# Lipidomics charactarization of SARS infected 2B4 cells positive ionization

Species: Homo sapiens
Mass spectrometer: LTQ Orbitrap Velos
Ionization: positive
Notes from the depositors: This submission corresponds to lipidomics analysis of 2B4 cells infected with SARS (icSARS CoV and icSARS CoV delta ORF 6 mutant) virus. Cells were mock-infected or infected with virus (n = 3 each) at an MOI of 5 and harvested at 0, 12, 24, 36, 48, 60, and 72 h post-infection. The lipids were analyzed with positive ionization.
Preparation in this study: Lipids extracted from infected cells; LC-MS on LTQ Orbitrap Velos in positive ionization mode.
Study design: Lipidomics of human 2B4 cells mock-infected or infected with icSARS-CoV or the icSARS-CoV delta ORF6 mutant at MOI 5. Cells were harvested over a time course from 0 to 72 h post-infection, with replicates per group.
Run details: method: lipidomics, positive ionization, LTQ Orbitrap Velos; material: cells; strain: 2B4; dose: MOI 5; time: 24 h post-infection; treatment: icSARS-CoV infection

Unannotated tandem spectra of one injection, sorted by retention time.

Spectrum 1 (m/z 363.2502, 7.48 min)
strong (>30%): 251.0447 307.1068 344.9734
medium (5-30%): 139.0711 151.0714 267.0376 285.0465 287.0439 293.1685 326.9630

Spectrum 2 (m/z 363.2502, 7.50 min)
strong (>30%): 307.0527 345.0812
medium (5-30%): 99.0916 247.0460 268.9893 317.1812 319.1783 326.9982 335.2489 346.0876

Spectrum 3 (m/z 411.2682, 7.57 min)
strong (>30%): 365.2120 393.1731 411.2663
medium (5-30%): 185.1433 265.2547 355.1703 367.2800 381.1628 394.2258 402.2576

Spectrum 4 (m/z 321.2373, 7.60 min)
strong (>30%): 251.1279
medium (5-30%): 221.1406 291.1901 303.1051 304.0835

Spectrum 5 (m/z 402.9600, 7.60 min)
strong (>30%): 402.9549
medium (5-30%): 283.2613 386.9276
weak (<5%): 153.1108 284.2628 289.1360 328.0902 344.9743 345.9744 385.0550

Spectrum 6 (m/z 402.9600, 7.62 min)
strong (>30%): 385.1667 386.1671 387.9249
medium (5-30%): 283.2145 309.0859 347.0663 357.1411 367.2339 384.2029 387.0007

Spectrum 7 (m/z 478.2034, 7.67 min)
strong (>30%): 436.9093 460.1542 461.1679
medium (5-30%): 344.0928 443.2725 447.3169 448.1958 454.9224 462.0556 469.0178

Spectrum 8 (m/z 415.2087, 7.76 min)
strong (>30%): 119.0337
medium (5-30%): 126.9725 133.0271 227.1429 277.0672 295.0540 397.1703
weak (<5%): 279.0742 415.2050

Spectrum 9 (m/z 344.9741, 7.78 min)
strong (>30%): 327.1570
medium (5-30%): 241.0969 299.1906 326.1412 328.1608 328.9831
weak (<5%): 285.1754

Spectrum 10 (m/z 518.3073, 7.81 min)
strong (>30%): 477.8999 500.1806 501.1830
medium (5-30%): 431.2072 442.2541 474.3087 483.1841 488.4861 502.0106 509.5959

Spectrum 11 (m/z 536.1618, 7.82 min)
strong (>30%): 149.0435 281.0489 299.0593 415.0330
medium (5-30%): 167.0542 221.0823 223.0618 344.9733 359.0253 520.9138

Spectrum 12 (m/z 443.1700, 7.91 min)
strong (>30%): 119.0247 293.0461 413.1891 425.1550
medium (5-30%): 132.9769 158.8929 279.0577 309.0281 383.2881 426.2878

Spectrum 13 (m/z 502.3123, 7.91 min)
strong (>30%): 121.0275 133.0643 395.0606 409.1024 438.1936 485.1208
medium (5-30%): 119.0847 237.0644 474.1122 475.0833

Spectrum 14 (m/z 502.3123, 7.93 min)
strong (>30%): 361.2520 484.2057 485.2053
medium (5-30%): 438.1724 443.0874 458.2676 467.2320 472.2991 493.0648 493.6887

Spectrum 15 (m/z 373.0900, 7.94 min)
strong (>30%): 287.0041 357.0644
medium (5-30%): 91.0566 111.0432 187.0949 283.2606 285.0073 286.0072 303.1132 337.2319

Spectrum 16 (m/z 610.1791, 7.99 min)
strong (>30%): 285.0068 355.0664
medium (5-30%): 149.0438 221.0823 239.0927 281.0486 299.0595 400.9811 415.0333 425.3207

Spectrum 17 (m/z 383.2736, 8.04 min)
strong (>30%): 269.1599 313.1761
medium (5-30%): 165.0623 209.0792 247.1634 269.7659 337.2313
weak (<5%): 365.1960

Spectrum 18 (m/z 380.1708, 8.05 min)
strong (>30%): 299.0148 309.2009
medium (5-30%): 167.0657 180.9783 198.9891 242.9524 255.0262 265.1742 310.2077 374.9233

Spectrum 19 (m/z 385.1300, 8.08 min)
strong (>30%): 165.0870 166.0913
medium (5-30%): 166.0800 181.1182 202.9606 209.1129 220.9709 248.1680 269.1701 270.1733

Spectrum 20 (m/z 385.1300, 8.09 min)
strong (>30%): 303.0121
medium (5-30%): 165.0361 220.9189 269.1411 270.1432 314.1494 367.1826
weak (<5%): 209.0784

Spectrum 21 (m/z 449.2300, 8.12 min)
strong (>30%): 393.1147 431.1367 432.1752
medium (5-30%): 315.1350 389.0923 403.2693 419.1392 433.0465 440.0750 440.9546

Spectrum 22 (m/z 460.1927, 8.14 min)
strong (>30%): 442.1973 443.1540
medium (5-30%): 378.0155 379.9826 414.2027 415.2402 418.1742 418.9449 460.1868
weak (<5%): 451.0722

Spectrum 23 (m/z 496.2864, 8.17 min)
strong (>30%): 479.2359
medium (5-30%): 209.0617 416.1539 461.2163 478.2029 496.2868

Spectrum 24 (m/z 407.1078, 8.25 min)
strong (>30%): 242.9527 325.0302 407.1080
medium (5-30%): 198.9632 281.0410

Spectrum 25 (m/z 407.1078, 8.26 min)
strong (>30%): 324.9984 389.1402
medium (5-30%): 351.1129 361.2224 363.0983 371.2090 390.1055 398.0862
weak (<5%): 347.0923 379.1649

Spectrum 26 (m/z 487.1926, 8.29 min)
strong (>30%): 119.0099 469.2039
medium (5-30%): 441.3214 443.1827 457.3088 470.2862 477.8854
weak (<5%): 251.1449

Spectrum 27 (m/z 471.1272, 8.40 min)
strong (>30%): 401.3193 441.2154 453.2175 454.2179
medium (5-30%): 119.0811 371.3051 411.2295 425.2419 435.2766 443.2821

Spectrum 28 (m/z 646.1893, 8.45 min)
strong (>30%): 629.1978
medium (5-30%): 611.2808 628.3237
weak (<5%): 627.4296

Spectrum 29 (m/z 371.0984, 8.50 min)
strong (>30%): 285.0073 355.0667
medium (5-30%): 91.0568 268.9762 299.0600
weak (<5%): 266.9961

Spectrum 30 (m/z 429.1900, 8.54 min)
strong (>30%): 119.0413
medium (5-30%): 340.9745 411.1786

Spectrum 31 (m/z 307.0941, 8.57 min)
strong (>30%): 251.0119 289.0908
medium (5-30%): 107.0477 120.9771 213.1466 237.1347 261.2093 263.1630 277.0330 279.1003

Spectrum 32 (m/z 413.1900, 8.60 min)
strong (>30%): 239.0805 279.0805 395.1604
medium (5-30%): 119.0465 129.0565 133.0171 223.1507 251.0846 383.2013 396.1356

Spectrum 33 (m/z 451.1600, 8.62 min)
strong (>30%): 387.1797 395.0900 433.1801
medium (5-30%): 394.0827 434.1984

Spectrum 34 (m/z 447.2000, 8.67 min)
strong (>30%): 119.0515 151.0155
medium (5-30%): 133.0065 279.0935 295.0717 327.0755 413.1918 429.1954 430.1994 431.0866

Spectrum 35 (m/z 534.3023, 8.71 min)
strong (>30%): 517.2298
medium (5-30%): 499.3063 516.2891 525.6104

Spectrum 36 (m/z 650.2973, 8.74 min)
strong (>30%): 465.3326 615.1761 632.3051 633.2847
medium (5-30%): 439.2465 569.3035 587.3065 606.3678 607.3627 623.2781

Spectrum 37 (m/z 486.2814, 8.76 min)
strong (>30%): 336.0904 352.0454 468.2075 469.2255
medium (5-30%): 207.1066 318.0472 402.1872 440.2384 442.2710 451.1939

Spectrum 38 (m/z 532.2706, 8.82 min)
strong (>30%): 497.2385 515.2611
medium (5-30%): 413.1811 441.1806 453.2396 459.1546 514.3594 522.9706
weak (<5%): 516.1548

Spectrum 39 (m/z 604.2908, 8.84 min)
strong (>30%): 513.2083 569.2808 587.2686
medium (5-30%): 469.2680 485.1925 487.2698 525.2548 531.2080 543.3024 586.3517

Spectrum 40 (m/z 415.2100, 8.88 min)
strong (>30%): 119.0311
medium (5-30%): 126.9854 277.0580 295.0720 397.1545 398.1388
weak (<5%): 132.9749 279.1468

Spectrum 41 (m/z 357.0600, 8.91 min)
strong (>30%): 268.9590 311.1754 321.1972 339.1380
medium (5-30%): 267.0965 268.0064 297.2279 301.1073 329.2415 340.0875

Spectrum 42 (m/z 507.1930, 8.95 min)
strong (>30%): 427.1570 490.1717
medium (5-30%): 472.1896 489.2827

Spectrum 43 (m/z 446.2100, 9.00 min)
strong (>30%): 429.1690 430.0804
medium (5-30%): 235.1276 411.2628 428.1931
weak (<5%): 335.1939

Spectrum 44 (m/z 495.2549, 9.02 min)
strong (>30%): 327.1212 395.2260 477.2445
medium (5-30%): 209.0761 221.0549 478.1913
weak (<5%): 439.2505

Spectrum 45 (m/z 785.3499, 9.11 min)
strong (>30%): 785.3492
medium (5-30%): 184.0719 355.1331 395.1645 413.1742 453.2051 541.2206 581.2522 599.2625 639.2945

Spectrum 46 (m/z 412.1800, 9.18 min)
strong (>30%): 227.0430 395.1409
medium (5-30%): 133.0157 209.0727 394.2566
weak (<5%): 133.9956 244.0760

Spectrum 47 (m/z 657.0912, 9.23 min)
strong (>30%): 565.1149 638.5882 639.3004
medium (5-30%): 580.3544 583.4049 584.3837 621.2627 622.3095 640.1808 645.0840

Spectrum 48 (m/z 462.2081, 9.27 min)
strong (>30%): 444.1715 445.1634
medium (5-30%): 427.2404 431.2305
weak (<5%): 406.1814 416.1462

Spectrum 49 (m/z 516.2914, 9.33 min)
strong (>30%): 460.2332 498.1614 499.1722
medium (5-30%): 470.1950 473.2610 480.3436 481.2499 486.2893 507.0494 507.9887

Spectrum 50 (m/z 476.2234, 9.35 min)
strong (>30%): 459.1611
medium (5-30%): 119.0052 135.0411 265.0388 382.1406 399.1350 420.1944 441.1522 458.1874
weak (<5%): 430.1555

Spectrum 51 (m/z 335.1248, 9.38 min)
strong (>30%): 241.0491
medium (5-30%): 107.0018 132.9699 265.1222 317.1166

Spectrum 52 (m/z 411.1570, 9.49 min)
strong (>30%): 133.0311 243.0338 393.2132
medium (5-30%): 111.0049 237.0643 261.0659 265.0824 293.1370 317.0804 355.1473

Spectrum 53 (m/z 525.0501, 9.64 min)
strong (>30%): 433.0243 506.3353 507.2870 508.2372
medium (5-30%): 451.1945 465.3034 469.2337 479.1968 481.2152 489.2364

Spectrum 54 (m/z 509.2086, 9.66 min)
strong (>30%): 424.1662 453.1691 509.2088
medium (5-30%): 119.0846 133.0640 431.1906 465.1834 481.1972 491.2179
weak (<5%): 151.0732

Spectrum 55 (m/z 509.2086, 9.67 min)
strong (>30%): 453.2163 491.2779 492.1986
medium (5-30%): 424.1934 463.2245 465.2548 473.2866 474.2978 481.2737 490.4760

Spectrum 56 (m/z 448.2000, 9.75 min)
strong (>30%): 430.2115 431.1837
medium (5-30%): 235.0517 404.2243 412.2251 413.2480 429.2744 432.1080 439.0333 439.9137

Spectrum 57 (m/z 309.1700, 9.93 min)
strong (>30%): 207.0722 263.1506 291.1382
medium (5-30%): 175.0563 221.1391 225.1588 233.1150 249.1231 253.1132 281.1352

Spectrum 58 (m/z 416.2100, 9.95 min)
strong (>30%): 119.1468
medium (5-30%): 120.0086 127.0310 133.0295 277.0922 295.0922 296.0789
weak (<5%): 247.0807

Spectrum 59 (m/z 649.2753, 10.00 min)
strong (>30%): 512.2269 514.1490 530.1928 558.2104 576.2132 614.3176 631.4276 632.3295
medium (5-30%): 532.2858 588.3626

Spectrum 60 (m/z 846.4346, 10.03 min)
strong (>30%): 415.2587 432.2511 661.6187
medium (5-30%): 282.8488 431.1664 647.6655 820.8798 827.9820 828.6445 829.4123

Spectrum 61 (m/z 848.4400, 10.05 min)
strong (>30%): 649.6475 663.6069 785.5178 813.4093 830.5170 831.4708
medium (5-30%): 434.4232 715.2189 747.6260 767.4257

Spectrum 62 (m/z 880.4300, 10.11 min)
strong (>30%): 450.2260 665.2441 845.3946 862.4152
medium (5-30%): 665.9178 695.6087 711.3442 820.4287 827.5087 863.5478

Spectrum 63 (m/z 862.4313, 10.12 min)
strong (>30%): 677.6427 695.3810 827.3569 844.4272 845.4429
medium (5-30%): 651.6281 662.0881 816.3905 818.5217 830.3970

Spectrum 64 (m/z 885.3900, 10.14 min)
strong (>30%): 453.1779 454.1828 455.1975 625.5089
medium (5-30%): 283.0458 603.6075 867.4207 868.3729

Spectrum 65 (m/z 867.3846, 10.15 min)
strong (>30%): 437.1587 453.1589
medium (5-30%): 585.5398 607.5742 682.6625 807.4457 823.5713 832.5166 849.4290 850.3979

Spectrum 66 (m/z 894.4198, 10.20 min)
strong (>30%): 859.3998 876.5358 877.5110
medium (5-30%): 571.2948 611.5487 612.5685 634.4333 709.6886 760.2959 841.5515

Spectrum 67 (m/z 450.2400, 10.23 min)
strong (>30%): 113.0588 114.0626 133.0638 134.0668 195.1362 233.1483
medium (5-30%): 165.8536 232.7403 353.0844 367.9561

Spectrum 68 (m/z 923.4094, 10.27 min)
strong (>30%): 663.5639 905.5401
medium (5-30%): 493.2497 601.2225 773.4780 789.2969 877.4924 879.6822 888.4649 906.3813

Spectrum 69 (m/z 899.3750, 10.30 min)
strong (>30%): 453.2905 639.5695 864.4731 881.4570 882.3880
medium (5-30%): 469.1949 805.2564 855.0930 863.5073 871.4012

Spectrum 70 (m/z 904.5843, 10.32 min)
strong (>30%): 886.4424 887.4053 904.5771
medium (5-30%): 719.9718 771.5147 830.4099 859.7897 860.5763 868.4525 869.4952

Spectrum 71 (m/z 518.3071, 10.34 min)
strong (>30%): 483.3095 500.2922 501.2775
medium (5-30%): 424.1855 442.2094 462.2128 472.2914 482.3773 488.2520 499.4327

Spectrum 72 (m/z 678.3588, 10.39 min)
strong (>30%): 184.0719
medium (5-30%): 133.0846 247.2021 291.2306 492.7138 606.6959
weak (<5%): 99.0426 121.0638 162.1448 246.0837

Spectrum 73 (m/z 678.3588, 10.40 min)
strong (>30%): 661.4044
medium (5-30%): 183.9900 493.2448 643.3682 660.3240 678.3596

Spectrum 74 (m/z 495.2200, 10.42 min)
strong (>30%): 478.2347
medium (5-30%): 327.2300 477.2717
weak (<5%): 209.0577 326.1765 460.3150

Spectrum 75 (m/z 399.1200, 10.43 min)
strong (>30%): 119.0203 381.1991 399.1158
medium (5-30%): 187.0892 213.0027 249.0800 297.1336 299.1097 329.1257 363.1860

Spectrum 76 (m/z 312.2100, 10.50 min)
strong (>30%): 239.0612 295.1606
medium (5-30%): 183.0128 256.1104 267.1478 277.1612 294.1777
weak (<5%): 165.0222

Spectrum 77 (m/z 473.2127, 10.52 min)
strong (>30%): 119.0378 455.2195
medium (5-30%): 323.1610 353.1277 413.2035 417.2265 427.1786 437.2455 454.3639 456.2179

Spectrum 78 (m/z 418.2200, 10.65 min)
strong (>30%): 119.0540 120.0471 121.0417
medium (5-30%): 126.9945 127.9598 279.1512 280.0966 296.0910 297.0959 298.0885

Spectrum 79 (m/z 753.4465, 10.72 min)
strong (>30%): 293.2369 339.1847 693.4130 735.3776 736.4431
medium (5-30%): 233.0999 279.1806 437.2647 707.4531 718.3751

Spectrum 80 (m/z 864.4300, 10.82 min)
strong (>30%): 653.5642 679.5884 829.4852 846.4798 847.6591
medium (5-30%): 450.1454 452.1820 763.2410 821.0543 864.4227

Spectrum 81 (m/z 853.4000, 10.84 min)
strong (>30%): 437.1774 438.1965 439.1862
medium (5-30%): 654.6704 835.5109 836.5066

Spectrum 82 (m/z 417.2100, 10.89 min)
strong (>30%): 119.0534 120.0437
medium (5-30%): 121.0510 127.0010 278.0883 279.0767 295.0779 296.0836 297.0887
weak (<5%): 132.9977

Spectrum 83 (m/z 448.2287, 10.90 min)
strong (>30%): 431.1883
medium (5-30%): 391.0944 392.1327 413.1888 430.2780 432.0658
weak (<5%): 377.2409 417.3083

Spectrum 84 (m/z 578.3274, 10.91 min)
strong (>30%): 543.2938
medium (5-30%): 265.2103 561.3351
weak (<5%): 543.9198

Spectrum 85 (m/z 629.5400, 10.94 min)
strong (>30%): 341.2980 342.2806 343.2680
medium (5-30%): 267.2252 271.1999 289.2177 345.2604 611.2891 612.2213
weak (<5%): 555.5081

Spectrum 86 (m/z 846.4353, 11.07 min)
strong (>30%): 415.2110 432.3555
medium (5-30%): 661.6655 811.5610 826.2207 828.3224 829.3800
weak (<5%): 502.5479

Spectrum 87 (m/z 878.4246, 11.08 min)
strong (>30%): 860.3400 861.5875
medium (5-30%): 716.7271 731.3595 743.4247 744.2836 787.6051 812.2729 825.3337 843.4346

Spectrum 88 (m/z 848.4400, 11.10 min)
strong (>30%): 415.1641 416.2375 417.2182 649.5505 747.5850 830.4958 831.4232
medium (5-30%): 432.2565 433.2826 813.3654

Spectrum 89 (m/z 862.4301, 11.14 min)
strong (>30%): 651.6038 677.6300 827.4262 862.4301
medium (5-30%): 208.0381 655.7454 803.3721 818.4265 844.4062 845.3921

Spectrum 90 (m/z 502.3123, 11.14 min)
strong (>30%): 485.2883
medium (5-30%): 361.3026 373.1562 413.1416 415.1970 429.2325 467.3105 484.2652
weak (<5%): 456.2840 472.3033

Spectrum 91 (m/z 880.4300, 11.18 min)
strong (>30%): 695.6687 793.5570 845.4556 862.3221 863.3981
medium (5-30%): 763.5009 824.1609 827.5018 834.2748 844.6519

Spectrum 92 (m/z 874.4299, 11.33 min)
strong (>30%): 689.5506 741.3365 839.4875 856.4397 857.3608 874.4428
medium (5-30%): 559.2469 569.2984 614.5727 740.3452

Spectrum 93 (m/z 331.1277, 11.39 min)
strong (>30%): 174.9587 231.0163 275.0352 313.1420
medium (5-30%): 226.9729 249.0915 285.1262 295.2264 303.1906 312.1781

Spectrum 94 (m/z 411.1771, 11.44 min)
strong (>30%): 133.0151 215.0722 261.0695 277.0738 393.2148
medium (5-30%): 119.0268 213.0415 243.0417 263.0847 365.2135

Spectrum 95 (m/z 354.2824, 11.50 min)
strong (>30%): 103.0427 175.0550 337.1406

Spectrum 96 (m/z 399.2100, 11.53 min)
strong (>30%): 119.0325 279.0655
medium (5-30%): 119.9644 128.9648 133.0079 261.0732 263.0648 299.1403 329.1174 381.1922

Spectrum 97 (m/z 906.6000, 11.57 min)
strong (>30%): 646.5967 871.3964 888.3714 889.5386
medium (5-30%): 445.7096 605.6495 747.4762 816.4087 860.2840 897.5560

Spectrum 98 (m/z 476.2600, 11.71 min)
strong (>30%): 420.2125 459.2146
medium (5-30%): 119.0210 235.0587 417.1936 419.2118 430.3158 458.2584
weak (<5%): 364.2344 441.3001

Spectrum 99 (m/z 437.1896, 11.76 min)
strong (>30%): 419.2468 437.1951
medium (5-30%): 363.2375 401.1981 420.2641
weak (<5%): 210.1427 228.1754 381.1584 391.2042 418.2668

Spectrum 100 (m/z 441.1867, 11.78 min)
strong (>30%): 119.0566 423.2493
medium (5-30%): 307.0833 385.1444 422.2954 424.2354
weak (<5%): 133.0192 318.0594 367.2083 395.2101
